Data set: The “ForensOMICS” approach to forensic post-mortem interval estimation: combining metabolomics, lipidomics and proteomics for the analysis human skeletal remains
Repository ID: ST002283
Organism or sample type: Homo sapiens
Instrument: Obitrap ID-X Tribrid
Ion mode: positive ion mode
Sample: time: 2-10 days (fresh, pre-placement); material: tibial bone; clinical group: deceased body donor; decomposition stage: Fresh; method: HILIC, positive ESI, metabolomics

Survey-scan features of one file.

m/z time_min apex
507.2409 3.11 4.7e6
265.1150 3.11 6.0e5
300.1543 3.11 5.7e5
749.3667 3.11 5.0e5
288.1908 3.11 4.5e5
399.2230 3.11 3.7e5
243.1330 3.12 7.1e6
490.2845 3.13 7.8e5
534.3103 3.13 4.8e5
197.1278 3.13 3.9e5
159.0759 3.14 1.6e6
224.0999 3.14 3.5e5
446.2586 3.16 8.4e5
130.1585 3.20 1.1e6
402.2326 3.20 1.1e6
260.1847 3.21 7.0e5
410.1702 3.23 4.2e5
358.2064 3.24 7.3e5
130.1585 3.26 8.6e5
126.0545 3.27 7.6e5
229.1539 3.27 6.4e5
250.1154 3.27 3.8e5
236.0998 3.28 2.6e6
197.0915 3.28 1.2e6
214.1179 3.28 8.0e5
169.0966 3.28 6.9e5
297.1535 3.28 3.6e5
178.1333 3.29 1.1e7
130.1586 3.29 8.3e5
319.1354 3.29 4.5e5
130.1585 3.33 1.1e6
275.1092 3.33 1.1e6
343.2948 3.33 6.4e5
253.1273 3.33 4.6e5
298.1851 3.33 4.4e5
188.1274 3.37 2.3e6
231.0831 3.39 4.9e5
130.1585 3.44 2.3e6
118.1221 3.47 4.7e5
266.1207 3.47 3.9e5
